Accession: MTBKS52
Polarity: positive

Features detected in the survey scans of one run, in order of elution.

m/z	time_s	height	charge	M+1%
512.516	1025	8.4e1	-	-
532.484	1025	7.1e1	-	-
545.470	1025	3.8e1	-	-
740.690	1025	3.0e1	-	-
716.678	1025	8.8e1	-	-
642.574	1025	8.7e1	-	-
691.652	1025	8.4e1	-	-
563.525	1025	8.3e1	-	-
625.626	1025	7.6e1	-	-
692.693	1026	1.0e2	-	-
686.654	1026	9.0e1	-	-
583.604	1026	7.5e1	-	-
702.658	1026	7.3e1	-	-
751.502	1026	5.5e1	-	-
906.794	1026	3.4e1	-	-
546.496	1026	8.5e1	-	-
498.493	1026	7.0e1	-	-
760.771	1026	3.9e1	-	-
524.518	1027	1.1e2	-	-
560.511	1027	1.1e2	-	-
520.480	1027	7.7e1	-	-
665.668	1027	7.6e1	-	-
715.680	1027	6.4e1	-	-
514.528	1027	4.1e1	-	-
341.263	1027	2.9e1	-	-
566.887	1027	8.5e1	-	-
682.632	1027	7.8e1	-	-
506.466	1027	5.7e1	-	-
754.703	1027	4.1e1	-	-
605.908	1027	3.5e1	-	-
450.408	1027	1.9e1	-	-
595.597	1028	1.1e2	-	-
115.088	1028	9.4e1	-	-
551.530	1028	9.4e1	-	-
520.489	1028	8.1e1	-	-
744.742	1028	5.7e1	-	-
614.553	1028	9.9e1	-	-
600.541	1028	9.3e1	-	-
362.927	1028	9.2e1	-	-
522.502	1028	8.8e1	-	-
544.479	1028	5.2e1	-	-
509.471	1028	4.0e1	-	-
661.623	1029	9.9e1	-	-
777.543	1029	8.7e1	-	-
487.362	1029	7.3e1	-	-
716.701	1029	6.9e1	-	-
601.549	1029	8.9e1	-	-
698.657	1029	8.1e1	-	-
615.549	1029	7.7e1	-	-
728.685	1029	6.4e1	-	-
706.496	1029	4.6e1	-	-
737.545	1029	4.5e1	-	-
722.555	1029	4.4e1	-	-
149.937	1029	3.4e1	-	-
537.507	1030	8.5e1	-	-
700.658	1030	8.3e1	-	-
657.611	1030	8.1e1	-	-
561.515	1030	7.7e1	-	-
588.547	1030	1.1e2	-	-
689.655	1030	9.5e1	2	63
665.643	1030	9.4e1	-	-
704.690	1030	9.3e1	-	-
659.605	1030	9.2e1	-	-
687.639	1030	6.7e1	-	-
720.701	1030	6.6e1	-	-
545.467	1030	5.3e1	-	-
666.654	1031	1.0e2	-	-
532.484	1031	7.4e1	-	-
715.670	1031	6.1e1	-	-
146.984	1031	3.9e1	-	-
401.938	1031	3.5e1	-	-
486.500	1031	2.9e1	-	-
136.024	1031	2.8e1	-	-
548.514	1031	1.1e2	-	-
685.193	1031	1.1e2	-	-
575.528	1031	9.2e1	-	-
522.495	1031	8.8e1	-	-
705.673	1031	7.2e1	-	-
525.520	1031	6.3e1	-	-
528.572	1031	3.7e1	-	-
537.915	1031	3.6e1	-	-
577.532	1032	1.1e2	-	-
675.640	1032	9.3e1	-	-
518.465	1032	5.6e1	-	-
656.603	1032	1.0e2	-	-
699.224	1032	1.0e2	-	-
615.563	1032	9.5e1	-	-
700.218	1032	7.5e1	-	-
492.448	1032	4.7e1	-	-
470.478	1032	3.5e1	-	-
341.276	1032	2.5e1	-	-
661.633	1033	1.0e2	-	-
702.661	1033	1.0e2	-	-
689.163	1033	8.7e1	-	-
583.589	1033	7.9e1	-	-
655.578	1033	7.4e1	-	-
712.656	1033	6.2e1	-	-
645.599	1034	1.0e2	-	-
628.584	1034	9.1e1	-	-
586.529	1034	7.4e1	-	-
1006.780	1034	3.4e1	-	-
103.954	1034	2.0e1	-	-
670.615	1034	8.4e1	-	-
520.484	1034	8.1e1	-	-
559.494	1034	6.6e1	-	-
555.555	1034	6.2e1	-	-
1004.292	1034	4.2e1	-	-
828.774	1034	1.7e1	-	-
659.622	1035	9.9e1	-	-
700.660	1035	9.4e1	-	-
673.631	1035	9.1e1	-	-
657.597	1035	8.8e1	-	-
144.987	1035	8.7e1	-	-
413.264	1035	7.3e1	-	-
701.653	1035	6.9e1	-	-
656.613	1035	1.1e2	-	-
600.550	1035	1.0e2	-	-
706.719	1035	8.2e1	-	-
736.702	1035	5.4e1	-	-
469.928	1036	5.0e1	-	-
508.486	1036	8.5e1	-	-
730.712	1036	7.0e1	-	-
523.500	1036	7.0e1	-	-
570.467	1036	5.8e1	-	-
741.855	1036	3.6e1	-	-
642.600	1037	1.0e2	-	-
498.907	1037	9.2e1	-	-
677.655	1037	9.1e1	-	-
691.666	1037	9.0e1	-	-
406.332	1037	5.2e1	-	-
481.446	1037	2.8e1	-	-
776.771	1037	2.7e1	-	-
399.317	1037	1.0e2	-	-
702.671	1037	9.0e1	-	-
770.830	1037	8.6e1	-	-
768.700	1037	3.4e1	-	-
690.665	1038	1.1e2	-	-
551.521	1038	9.1e1	-	-
714.681	1038	8.2e1	-	-
532.469	1038	8.2e1	-	-
355.285	1038	5.6e1	-	-
492.443	1038	5.0e1	-	-
639.524	1038	3.8e1	-	-
385.313	1038	2.4e1	-	-
491.430	1038	2.3e1	-	-
362.934	1038	9.8e1	-	-
625.643	1038	6.3e1	-	-
735.737	1038	5.2e1	-	-
497.465	1039	4.2e1	-	-
786.779	1039	3.5e1	-	-
341.264	1039	2.3e1	-	-
601.543	1039	1.1e2	-	-
546.498	1039	9.1e1	-	-
549.515	1039	8.0e1	-	-
129.991	1039	4.3e1	-	-
1042.814	1039	3.0e1	-	-
591.561	1040	1.1e2	-	-
628.570	1040	1.1e2	-	-
611.616	1040	8.1e1	-	-
702.870	1040	8.1e1	-	-
613.532	1040	7.8e1	-	-
655.593	1040	7.5e1	-	-
413.277	1040	7.0e1	-	-
572.512	1040	6.7e1	-	-
558.495	1040	6.4e1	-	-
515.412	1040	4.7e1	-	-
631.592	1040	9.1e1	-	-
732.736	1040	7.2e1	-	-
573.517	1040	6.6e1	-	-
468.461	1040	4.4e1	-	-
534.498	1041	1.0e2	-	-
629.566	1041	9.8e1	-	-
565.554	1041	9.2e1	-	-
838.834	1041	7.1e1	-	-
756.725	1041	3.9e1	-	-
751.736	1041	2.0e1	-	-
634.870	1041	7.9e1	-	-
712.659	1041	6.3e1	-	-
535.496	1041	6.1e1	-	-
560.511	1042	1.0e2	-	-
625.631	1042	7.6e1	-	-
642.587	1042	1.0e2	-	-
686.661	1042	9.6e1	-	-
523.492	1042	6.2e1	-	-
705.680	1042	5.7e1	-	-
498.501	1043	6.7e1	-	-
603.546	1043	1.1e2	-	-
700.668	1043	8.9e1	-	-
634.878	1043	8.6e1	-	-
569.576	1043	7.7e1	-	-
654.657	1043	5.8e1	-	-
543.455	1043	3.4e1	-	-
522.498	1044	9.5e1	-	-
680.674	1044	9.2e1	-	-
338.340	1044	7.5e1	-	-
517.434	1044	5.0e1	-	-
452.410	1044	3.3e1	-	-
757.657	1044	3.1e1	-	-
479.432	1044	2.5e1	-	-
753.667	1044	2.1e1	-	-
526.528	1045	1.1e2	-	-
581.582	1045	1.0e2	-	-
615.562	1045	9.9e1	-	-
561.507	1045	8.7e1	-	-
469.924	1045	5.8e1	-	-
702.863	1045	8.4e1	-	-
601.535	1045	8.0e1	-	-
506.469	1045	6.3e1	-	-
149.933	1045	2.3e1	-	-
563.527	1046	9.8e1	-	-
551.531	1046	8.5e1	-	-
496.482	1046	8.4e1	-	-
521.462	1046	5.7e1	-	-
717.657	1046	5.6e1	-	-
906.811	1046	4.7e1	-	-
509.485	1046	4.3e1	-	-
762.772	1046	2.9e1	-	-
304.977	1046	1.8e1	-	-
539.526	1046	9.5e1	-	-
657.599	1046	8.6e1	-	-
530.458	1046	4.3e1	-	-
589.537	1047	1.1e2	-	-
584.603	1047	6.8e1	-	-
493.436	1047	3.4e1	-	-
598.480	1047	3.3e1	-	-
659.614	1047	1.1e2	-	-
700.651	1047	1.1e2	-	-
567.554	1047	1.0e2	-	-
362.931	1047	1.0e2	-	-
703.667	1047	6.9e1	-	-
669.599	1047	6.9e1	-	-
532.482	1047	6.8e1	-	-
627.549	1047	6.1e1	-	-
483.482	1047	2.7e1	-	-
655.600	1048	7.1e1	-	-
146.986	1048	5.2e1	-	-
870.798	1048	4.4e1	-	-
570.462	1048	3.4e1	-	-
149.938	1048	2.9e1	-	-
508.479	1048	7.7e1	-	-
484.490	1048	5.3e1	-	-
144.983	1049	8.4e1	-	-
541.541	1049	5.8e1	-	-
443.325	1049	4.9e1	-	-
808.805	1049	2.4e1	-	-
600.549	1049	8.4e1	-	-
634.886	1049	8.0e1	-	-
584.594	1049	7.0e1	-	-
668.634	1050	8.8e1	-	-
338.342	1050	6.0e1	-	-
486.268	1050	4.0e1	-	-
147.935	1050	3.3e1	-	-
265.969	1050	9.7e1	-	-
601.519	1050	9.1e1	-	-
684.640	1050	8.7e1	-	-
712.658	1050	8.3e1	-	-
532.476	1050	8.0e1	-	-
535.503	1050	6.6e1	-	-
518.476	1050	5.9e1	-	-
734.741	1051	9.1e1	-	-
559.481	1051	7.3e1	-	-
754.712	1051	4.9e1	-	-
543.463	1051	4.2e1	-	-
938.739	1051	2.4e1	-	-
670.618	1051	8.7e1	-	-
629.579	1051	8.6e1	-	-
727.661	1051	4.0e1	-	-
508.485	1052	7.8e1	-	-
556.567	1052	6.7e1	-	-
573.508	1052	6.7e1	-	-
569.582	1052	6.4e1	-	-
478.436	1052	4.4e1	-	-
505.444	1052	3.7e1	-	-
768.742	1052	3.0e1	-	-
560.509	1052	1.1e2	-	-
706.705	1052	1.1e2	-	-
640.603	1052	9.9e1	-	-
510.497	1052	9.4e1	-	-
669.616	1052	7.6e1	-	-
744.713	1052	7.3e1	-	-
572.509	1052	6.8e1	-	-
1081.797	1052	2.7e1	-	-
553.541	1053	8.6e1	-	-
512.512	1053	7.9e1	-	-
786.767	1053	3.1e1	-	-
642.598	1053	1.1e2	-	-
534.505	1053	1.0e2	-	-
567.562	1053	1.0e2	-	-
521.472	1053	6.5e1	-	-
537.499	1053	6.3e1	-	-
726.678	1053	5.0e1	-	-
509.487	1053	4.7e1	-	-
563.531	1054	8.7e1	-	-
573.499	1054	6.7e1	-	-
685.451	1054	6.4e1	-	-
525.517	1054	6.3e1	-	-
468.457	1054	3.3e1	-	-
698.644	1054	7.5e1	-	-
523.487	1054	5.7e1	-	-
487.368	1054	5.4e1	-	-
484.471	1054	3.9e1	-	-
796.714	1054	2.4e1	-	-
724.621	1055	2.4e1	-	-
265.968	1055	1.0e2	-	-
146.989	1055	7.2e1	-	-
496.489	1055	5.7e1	-	-
776.717	1055	3.4e1	-	-
643.585	1056	9.1e1	-	-
146.986	1056	6.2e1	-	-
129.986	1056	5.0e1	-	-
641.565	1056	7.5e1	-	-
341.263	1056	2.0e1	-	-
413.275	1057	6.0e1	-	-
520.481	1057	6.8e1	-	-
1246.753	1057	6.6e1	-	-
469.923	1057	6.6e1	-	-
421.322	1057	5.9e1	-	-
700.650	1058	7.4e1	-	-
625.620	1058	5.7e1	-	-
537.921	1058	5.2e1	-	-
487.344	1058	3.8e1	-	-
1314.750	1058	7.8e1	-	-
684.644	1058	6.8e1	-	-
1246.777	1059	9.3e1	-	-
702.660	1059	7.7e1	-	-
673.894	1059	6.2e1	-	-
735.730	1059	4.1e1	-	-
555.582	1059	3.2e1	-	-
694.676	1059	8.7e1	-	-
675.654	1059	8.1e1	-	-
546.499	1059	6.9e1	-	-
945.838	1059	6.4e1	-	-
535.481	1059	5.6e1	-	-
478.441	1059	3.3e1	-	-
840.843	1059	3.1e1	-	-
265.968	1060	1.0e2	-	-
1178.786	1060	1.1e2	-	-
619.573	1060	9.9e1	-	-
671.603	1061	7.7e1	-	-
525.510	1061	4.9e1	-	-
1006.762	1061	4.3e1	-	-
1247.754	1061	2.3e1	-	-
587.513	1061	8.2e1	-	-
877.814	1061	5.6e1	-	-
754.705	1061	4.5e1	-	-
802.779	1062	6.4e1	-	-
583.569	1062	6.0e1	-	-
605.902	1062	5.5e1	-	-
1414.647	1062	2.4e1	-	-
644.601	1062	1.0e2	-	-
686.635	1062	8.2e1	-	-
585.508	1062	5.0e1	-	-
537.913	1062	4.3e1	-	-
482.468	1062	3.8e1	-	-
591.560	1063	1.1e2	-	-
536.514	1063	1.0e2	-	-
629.564	1063	8.7e1	-	-
684.632	1063	7.6e1	-	-
627.527	1063	5.8e1	-	-
673.633	1063	1.1e2	-	-
535.500	1063	5.9e1	-	-
523.500	1063	5.9e1	-	-
480.454	1063	3.9e1	-	-
505.446	1063	3.4e1	-	-
698.644	1064	7.5e1	-	-
639.629	1064	7.5e1	-	-
907.801	1064	2.5e1	-	-
675.638	1064	1.0e2	-	-
588.539	1064	9.8e1	-	-
657.603	1064	7.8e1	-	-
521.476	1064	6.2e1	-	-
544.471	1064	5.4e1	-	-
758.747	1064	3.5e1	-	-
565.544	1065	1.1e2	-	-
659.616	1065	1.1e2	-	-
645.598	1065	1.1e2	-	-
581.568	1065	1.0e2	-	-
553.543	1065	9.3e1	-	-
496.473	1065	5.8e1	-	-
574.525	1065	9.9e1	-	-
534.493	1065	8.7e1	-	-
522.498	1065	8.5e1	-	-
492.451	1065	4.7e1	-	-
687.636	1066	8.0e1	-	-
600.543	1066	7.8e1	-	-
726.683	1066	5.7e1	-	-
546.501	1066	5.2e1	-	-
528.531	1066	4.1e1	-	-
509.482	1066	4.1e1	-	-
642.581	1066	9.6e1	-	-
587.520	1066	8.8e1	-	-
702.663	1066	7.7e1	-	-
549.504	1066	7.4e1	-	-
583.587	1066	5.9e1	-	-
105.955	1066	3.3e1	-	-
671.607	1067	7.2e1	-	-
520.484	1067	6.7e1	-	-
129.989	1067	3.2e1	-	-
685.632	1068	9.4e1	-	-
601.539	1068	8.7e1	-	-
